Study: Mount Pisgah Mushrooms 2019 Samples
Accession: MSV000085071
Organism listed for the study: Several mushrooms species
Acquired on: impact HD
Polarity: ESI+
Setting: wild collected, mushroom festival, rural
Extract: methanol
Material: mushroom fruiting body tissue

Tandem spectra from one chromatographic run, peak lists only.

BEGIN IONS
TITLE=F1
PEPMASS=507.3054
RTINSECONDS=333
121.0770 5
133.0718 6
133.9923 6
137.0359 7
149.1113 8
161.1110 6
177.0322 302
178.0354 36
179.0444 5
304.1422 6
321.1689 7
337.1687 12
348.3173 8
353.2381 13
355.1737 5
471.2852 6
489.2940 110
490.2972 36
491.3117 9
505.2903 32
505.3386 15
507.3045 999
END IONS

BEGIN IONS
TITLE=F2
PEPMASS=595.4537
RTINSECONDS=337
124.0134 6
144.0574 9
307.2136 97
308.2194 13
311.2086 218
312.2094 46
593.3802 6
595.4537 999
END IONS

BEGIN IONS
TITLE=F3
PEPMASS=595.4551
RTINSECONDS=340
81.0400 46
86.0670 84
95.0586 59
105.0459 66
109.0770 45
116.0458 53
122.0720 81
123.0310 210
124.0145 999
151.0862 52
163.1289 46
173.1114 48
203.0518 46
217.1016 48
275.1462 45
283.1044 62
283.2016 49
307.2083 107
311.1654 48
311.2082 158
325.2124 48
327.3283 62
333.2314 132
334.2318 45
337.1938 45
341.1988 47
509.2862 142
511.2968 50
527.3049 190
528.3148 42
545.3157 106
546.3071 63
593.2535 50
593.3374 59
593.4198 81
595.4525 730
END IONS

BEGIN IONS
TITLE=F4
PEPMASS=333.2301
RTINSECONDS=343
69.0376 47
81.0405 52
83.0548 57
93.0434 35
95.0557 100
105.0450 37
107.0592 145
109.0387 55
109.0735 89
121.0740 93
122.0801 36
123.0551 400
135.0562 103
135.0961 35
137.0721 71
139.0884 38
143.0644 35
147.0934 57
149.0734 54
149.1107 92
157.0771 37
161.1104 51
175.1410 39
179.1233 999
180.1247 86
185.1144 44
209.1146 36
229.1453 46
279.1810 90
304.2224 44
317.2371 60
END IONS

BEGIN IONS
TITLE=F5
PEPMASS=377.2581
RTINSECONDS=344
81.0398 37
83.0554 42
86.0650 38
105.0432 96
107.0592 72
119.0611 48
130.9780 57
135.0948 51
157.0820 111
169.0799 67
193.0837 40
195.1004 98
196.1057 48
197.1134 99
207.1013 52
208.1052 54
209.1145 180
210.1231 73
211.1275 44
221.1125 46
223.1336 102
234.1246 81
235.1316 188
236.1397 46
249.1497 231
250.1562 237
251.1622 266
252.1646 36
320.1940 57
335.1806 44
337.1949 85
338.1968 55
357.2339 36
375.2368 41
375.2946 365
377.2582 999
END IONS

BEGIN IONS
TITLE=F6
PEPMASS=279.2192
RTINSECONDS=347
67.0224 305
79.0247 191
81.0402 858
83.0182 26
85.0330 38
91.0251 69
92.0309 28
93.0427 204
95.0578 999
96.0617 63
97.0376 30
97.0736 27
105.0427 102
107.0585 140
109.0358 29
109.0748 453
117.0455 49
119.0595 55
121.0395 32
121.0762 131
123.0926 233
131.0609 130
133.0767 68
135.0945 107
136.0956 28
137.1116 63
145.0785 76
147.0945 63
148.9987 64
149.1109 52
151.0898 33
161.1095 31
173.1132 49
187.1279 48
223.1490 41
279.2171 61
END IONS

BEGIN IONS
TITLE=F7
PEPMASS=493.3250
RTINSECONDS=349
177.0321 281
178.0374 26
179.0488 15
473.2999 84
474.3031 32
491.3091 999
493.3246 695
END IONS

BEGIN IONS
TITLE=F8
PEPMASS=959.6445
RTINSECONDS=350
177.0335 12
433.3063 17
434.3086 26
451.3153 19
452.3197 26
453.3272 10
491.3096 999
492.3135 325
493.3228 110
494.3264 19
END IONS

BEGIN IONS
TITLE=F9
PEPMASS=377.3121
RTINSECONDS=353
69.0375 45
83.0559 48
93.0420 52
95.0581 52
107.0583 66
109.0742 32
121.0752 54
123.0910 28
129.0449 46
135.0929 51
142.0547 105
143.0625 28
149.1091 83
155.0634 43
157.0795 999
158.0831 153
159.0950 576
160.0999 45
171.0963 73
183.0966 74
185.1128 43
195.0989 42
197.1131 102
209.1147 51
211.1297 56
223.1317 36
235.1328 40
237.1474 83
249.1479 72
250.1560 47
251.1647 109
252.1687 76
253.1785 74
311.1765 53
375.2955 51
377.3128 539
END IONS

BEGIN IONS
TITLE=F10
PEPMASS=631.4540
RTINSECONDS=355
105.0420 10
129.0833 11
135.0931 10
136.9847 10
137.0339 11
144.0578 39
173.1118 17
175.0877 10
187.0920 19
207.0857 23
211.1309 16
244.1587 9
267.1649 10
281.1827 12
317.2040 31
318.2027 11
319.2141 114
320.2165 26
331.2088 9
333.1930 21
335.2090 270
336.2119 41
337.2161 12
353.1952 16
431.3146 32
514.2973 10
525.3929 16
557.4023 9
595.4460 11
613.4451 121
614.4470 77
615.4540 11
628.3865 14
629.4335 38
629.5802 9
631.4539 999
END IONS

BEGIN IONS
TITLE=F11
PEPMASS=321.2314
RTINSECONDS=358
71.0518 33
79.0248 22
81.0400 36
93.0419 57
95.0580 135
99.0527 30
105.0454 49
107.0588 55
109.0384 99
109.0751 57
119.0604 71
121.0742 52
123.0551 255
131.0615 28
133.0778 38
135.0574 147
135.0931 22
136.0594 29
137.0346 27
137.1114 28
145.0786 42
147.0943 25
149.1073 24
150.0778 28
151.1248 38
159.0971 31
167.1230 22
175.1288 28
179.1234 999
180.1248 82
191.1226 50
193.1402 47
205.1445 37
265.1674 72
303.2197 37
321.2318 400
END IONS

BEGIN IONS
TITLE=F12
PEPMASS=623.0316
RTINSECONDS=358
287.9371 47
289.9319 45
331.9418 91
351.9489 55
373.9560 47
393.9618 138
413.9707 82
415.9658 96
455.9807 128
457.9778 41
475.9876 158
477.9846 353
478.9883 64
540.0035 874
541.0052 97
558.0143 244
623.0316 999
END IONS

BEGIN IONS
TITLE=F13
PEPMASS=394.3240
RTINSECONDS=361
67.0224 33
81.0398 86
86.0673 999
87.0710 79
93.0424 67
95.0577 180
105.0424 51
107.0597 32
109.0759 108
116.0458 29
118.0601 54
121.0766 74
123.0908 25
132.0782 721
133.0801 104
135.0923 25
147.0943 27
155.0620 31
157.0800 28
159.0942 28
161.1130 32
175.0918 43
175.1327 25
195.0969 56
209.1173 29
211.1305 34
223.1314 33
234.1209 39
235.1317 44
245.2095 43
249.1505 98
250.1559 86
251.1620 65
269.1759 37
375.2949 262
376.2999 67
END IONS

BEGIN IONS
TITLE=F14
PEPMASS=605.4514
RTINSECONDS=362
81.0388 25
105.0428 34
109.0740 30
119.0599 26
122.0705 23
123.0943 26
138.0306 26
140.0446 76
145.0807 21
159.0926 28
175.0385 27
175.1295 23
234.0966 33
303.2159 63
321.2349 22
325.2004 999
326.2054 203
327.2050 45
485.2320 46
503.2401 31
515.2389 46
521.2526 25
531.2356 107
532.2391 31
549.2498 50
550.2516 84
559.2300 117
560.2385 24
577.2348 28
578.2424 20
591.2561 237
592.2653 46
602.4109 25
603.3634 20
603.4095 59
605.4437 54
END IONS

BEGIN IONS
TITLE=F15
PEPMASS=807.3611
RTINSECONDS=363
113.0337 11
135.0180 314
136.0214 17
153.0300 20
203.0853 10
247.0794 979
248.0829 131
249.0843 16
315.1441 11
359.1376 999
360.1412 223
361.1434 28
379.2738 64
380.2762 18
451.3152 32
452.3198 11
471.1947 535
472.1976 143
473.2023 22
583.2496 231
584.2518 90
585.2568 17
695.3050 152
696.3078 65
697.3108 12
807.3601 574
END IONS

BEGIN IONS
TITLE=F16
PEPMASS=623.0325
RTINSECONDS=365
289.9320 43
331.9429 72
351.9494 66
393.9633 127
413.9709 99
415.9649 98
455.9841 126
457.9810 57
475.9899 136
477.9862 293
540.0040 733
541.0063 66
558.0145 212
623.0308 999
END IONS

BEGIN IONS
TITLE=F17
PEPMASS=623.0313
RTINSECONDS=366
269.9252 44
289.9298 49
329.9471 40
331.9425 97
351.9511 77
353.9445 56
393.9624 208
395.9604 43
413.9721 135
415.9673 121
455.9833 185
457.9778 56
475.9887 179
477.9850 329
540.0039 906
541.0067 94
558.0157 281
623.0308 999
END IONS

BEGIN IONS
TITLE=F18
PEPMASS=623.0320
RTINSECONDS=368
269.9225 46
331.9427 92
351.9501 59
353.9474 45
393.9644 172
413.9701 108
415.9675 120
455.9839 121
457.9807 48
475.9908 185
477.9847 242
540.0036 848
541.0055 90
558.0149 274
623.0325 999
END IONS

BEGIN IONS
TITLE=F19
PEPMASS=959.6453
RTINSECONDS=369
177.0322 214
178.0356 16
491.3093 999
492.3131 300
493.3179 81
509.3206 261
510.3233 80
511.3281 21
959.6451 34
END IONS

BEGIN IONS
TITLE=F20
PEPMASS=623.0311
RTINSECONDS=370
289.9311 63
291.9276 48
331.9435 83
351.9515 66
353.9481 51
393.9626 163
413.9705 116
415.9656 124
455.9812 125
457.9760 58
475.9914 198
477.9860 328
540.0044 905
541.0090 104
558.0143 275
623.0324 999
END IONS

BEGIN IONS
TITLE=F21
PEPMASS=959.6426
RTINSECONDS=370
177.0332 388
178.0384 40
179.0477 36
195.1173 33
223.0294 34
313.2629 49
337.2621 60
447.2363 33
451.3127 51
461.1923 36
491.3099 999
492.3130 201
493.3185 251
494.3205 39
501.2036 33
509.3240 64
510.3191 51
554.2532 33
624.2080 44
956.6921 42
957.5696 52
959.6396 100
END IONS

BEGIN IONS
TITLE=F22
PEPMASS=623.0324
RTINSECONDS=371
289.9297 42
331.9432 71
333.9378 38
351.9502 69
353.9451 42
393.9632 160
413.9718 113
415.9649 97
455.9822 162
457.9810 44
475.9893 153
477.9864 324
540.0038 809
541.0098 77
558.0150 269
621.2701 58
623.0312 999
END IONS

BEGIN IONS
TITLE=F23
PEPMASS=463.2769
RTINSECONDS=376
81.0387 24
86.0661 30
95.0567 26
137.0347 29
139.0146 29
158.9839 54
161.1130 34
177.0321 23
198.1102 20
236.1365 25
297.1315 20
355.2123 103
356.2180 36
419.2561 34
461.3431 44
463.2769 999
END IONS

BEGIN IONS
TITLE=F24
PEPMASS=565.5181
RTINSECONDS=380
83.0563 20
86.0670 999
87.0709 49
105.0414 83
109.0741 51
111.0571 19
121.0739 32
122.0707 166
123.0912 30
125.0733 30
135.0976 29
139.0888 20
185.1151 22
233.1015 28
247.2285 18
265.2348 50
282.2638 39
283.0961 26
284.2802 53
310.2999 37
337.2224 25
348.2565 18
505.2904 253
506.2900 61
529.4829 27
562.3986 28
563.3887 53
END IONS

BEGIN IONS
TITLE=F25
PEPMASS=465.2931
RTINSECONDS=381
86.0663 8
131.0227 15
357.2303 205
358.2331 64
359.2370 7
463.2308 5
463.2963 11
463.3336 21
465.2929 999
END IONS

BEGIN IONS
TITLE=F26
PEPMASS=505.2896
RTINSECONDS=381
86.0682 75
105.0430 145
111.0241 48
121.0761 48
122.0705 75
131.0583 53
219.1932 54
245.0769 144
317.2374 124
348.1500 50
503.3671 80
505.2891 999
END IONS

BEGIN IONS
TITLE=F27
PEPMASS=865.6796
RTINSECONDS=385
86.0667 14
147.0231 22
184.0541 29
255.2167 9
283.2510 17
311.1352 9
312.2841 9
431.2860 10
473.7074 12
523.4699 9
549.4809 19
551.4921 14
577.4455 82
578.4444 30
581.4378 53
583.4433 12
599.4993 17
863.5250 17
863.6627 10
865.6779 999
END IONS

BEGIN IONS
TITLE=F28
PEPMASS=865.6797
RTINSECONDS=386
147.0159 47
184.0547 69
255.2185 45
275.1495 41
311.1393 66
549.4844 75
551.5065 47
563.5101 67
581.4339 95
741.4537 68
862.6033 46
863.5511 63
863.6067 58
865.6790 999
END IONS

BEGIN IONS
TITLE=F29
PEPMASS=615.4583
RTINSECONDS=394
73.0163 16
81.0424 15
86.0664 16
107.0568 14
149.1089 16
181.0713 15
223.0437 18
225.0524 20
243.1172 14
267.9780 16
268.9885 14
284.9951 51
286.0024 37
286.9922 28
317.1978 112
318.2045 16
319.2103 21
333.1884 27
335.2096 145
336.2125 36
337.2154 17
355.0598 62
356.0614 65
357.0572 55
358.0693 22
359.0182 28
362.0203 16
372.0835 18
595.4219 21
596.4301 14
597.4466 63
598.4540 20
612.3835 21
613.3355 28
613.4424 293
615.4594 999
END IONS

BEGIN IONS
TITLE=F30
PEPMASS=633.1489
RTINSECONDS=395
73.0139 12
105.0458 13
121.0819 14
147.0433 10
149.0207 10
186.8162 10
207.0151 25
223.0472 46
224.0449 30
225.0222 14
225.0500 21
227.0253 10
239.0726 10
281.0368 11
284.9987 10
286.9891 12
287.9932 13
297.0718 18
300.0481 22
301.0475 25
355.0619 51
356.0592 61
357.0608 61
357.1919 20
358.0590 33
359.0179 19
362.0215 16
371.1033 11
373.0880 20
630.2844 10
630.4777 12
631.3318 11
631.3657 13
631.4203 26
631.4720 19
633.1505 999
END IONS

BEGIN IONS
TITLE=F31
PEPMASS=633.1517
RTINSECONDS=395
105.0435 24
121.0763 15
135.0934 20
136.0262 15
207.0179 31
223.0452 36
225.0434 48
226.0275 25
266.9852 42
281.0367 17
282.0366 24
283.0260 20
285.0003 27
285.9967 36
286.9922 30
287.9914 15
297.0717 16
299.0499 30
300.0568 34
301.0490 63
355.0584 75
356.0635 58
357.0583 91
358.0587 42
359.0175 17
359.0547 15
360.0219 14
361.0111 20
371.0946 14
373.0872 36
375.0912 17
431.0890 17
630.4418 26
631.4487 53
631.5000 16
633.1500 999
END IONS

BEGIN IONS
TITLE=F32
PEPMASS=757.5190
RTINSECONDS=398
81.0395 60
83.0527 28
109.0752 82
111.0176 35
122.0702 29
123.0141 34
123.0944 64
124.0948 25
137.1098 25
154.9927 28
161.1076 36
163.1236 35
175.1234 27
203.1662 25
236.1258 25
245.2099 36
261.2079 25
263.2225 169
289.1664 26
337.2631 78
417.2267 29
437.2058 28
573.4863 39
595.4570 32
597.4952 38
599.4431 43
599.5008 999
600.5057 423
601.5241 43
613.4836 44
614.4727 32
755.3632 25
755.5007 40
755.5538 35
END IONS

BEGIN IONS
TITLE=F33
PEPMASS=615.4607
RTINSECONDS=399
161.1130 9
181.0631 10
207.0795 20
296.1294 9
299.1927 10
317.1981 83
318.2055 16
333.1967 9
335.2082 103
336.2104 31
356.0589 9
401.2920 11
543.3924 9
597.4434 55
598.4496 28
612.3851 8
612.4402 9
613.3194 9
613.4264 23
615.4581 999
END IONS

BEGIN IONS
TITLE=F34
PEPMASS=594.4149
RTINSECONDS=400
81.0400 13
86.0678 14
105.0424 136
109.0757 11
137.1097 20
144.0413 12
149.1094 20
170.0765 14
172.0915 29
188.0893 21
202.1034 16
204.1189 29
216.0838 13
248.1131 999
249.1162 144
258.1031 11
288.1122 52
300.1129 33
302.1258 18
310.2978 28
314.1979 10
358.1924 22
370.1942 15
384.2485 12
426.2585 34
438.2628 11
488.3487 19
494.3201 15
518.3937 31
519.3998 14
520.3766 86
521.3759 50
562.3854 204
563.3931 107
564.3950 18
594.4171 22
END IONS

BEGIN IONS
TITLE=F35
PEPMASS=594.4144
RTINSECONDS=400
81.0408 13
95.0584 13
105.0434 149
106.0471 22
121.0760 13
137.1097 17
172.0915 43
188.0863 14
202.1031 24
204.1206 56
216.0847 14
230.1021 29
248.1130 999
249.1162 145
250.1163 11
288.1090 29
300.1096 20
302.1255 17
310.2965 18
358.1933 25
384.2460 11
426.2585 27
488.3474 16
489.3513 13
518.3953 33
519.3978 11
520.3748 82
521.3770 26
562.3866 168
563.3903 75
564.3893 13
594.4139 13
END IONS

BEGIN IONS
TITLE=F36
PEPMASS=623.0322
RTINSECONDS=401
289.9294 47
331.9434 94
333.9381 49
351.9518 78
353.9476 42
373.9530 44
393.9633 158
413.9690 142
415.9667 122
455.9841 176
475.9895 172
477.9844 333
540.0037 908
541.0082 79
558.0143 261
620.4113 60
620.9148 47
623.0325 999
END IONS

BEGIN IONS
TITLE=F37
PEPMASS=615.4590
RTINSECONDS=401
86.0653 7
87.0755 6
207.0824 50
251.1137 9
277.2031 6
303.2243 5
317.1994 22
318.1938 5
333.1874 6
335.2100 245
336.2131 43
337.2191 6
415.3112 15
416.3100 8
449.2588 6
540.0019 7
586.4101 5
597.4482 37
598.4515 27
599.4498 6
613.2839 5
613.3522 15
613.4590 10
615.4593 999
END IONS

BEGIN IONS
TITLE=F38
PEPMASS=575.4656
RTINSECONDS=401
81.0400 58
86.0689 68
91.0260 48
99.0517 93
105.0429 158
113.0696 102
119.0613 99
121.0755 86
133.0774 111
135.0545 45
135.0933 75
141.1033 53
145.0778 139
149.1116 56
151.0890 999
152.0934 84
159.0947 72
161.1110 192
162.1154 53
163.0909 384
164.0928 79
165.1071 104
175.1301 65
177.1056 42
179.1238 139
185.1126 49
231.1992 59
241.1801 52
259.1951 86
263.2242 44
277.2013 439
447.3372 89
448.3699 43
557.4571 49
573.4075 56
573.4337 78
END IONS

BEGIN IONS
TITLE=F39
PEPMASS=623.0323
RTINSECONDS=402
125.9669 41
289.9284 58
290.9149 51
331.9442 105
333.9385 42
351.9510 74
353.9464 47
391.9651 39
393.9628 211
395.9562 52
413.9686 118
415.9661 122
455.9835 194
475.9909 190
477.9859 357
478.9876 42
540.0039 929
541.0056 89
558.0142 295
623.0319 999
END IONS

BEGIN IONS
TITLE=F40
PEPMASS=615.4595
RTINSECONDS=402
123.0980 8
133.0800 9
135.0558 8
162.0292 12
207.0835 45
221.0961 8
251.1119 12
253.1775 8
263.1139 12
267.1088 9
317.1983 25
319.2096 10
335.2101 222
336.2169 25
357.0554 10
401.2900 10
415.3148 16
450.2625 8
539.9996 10
576.3728 11
597.4471 71
598.4475 11
612.6072 9
613.3494 9
613.4461 9
615.4589 999
END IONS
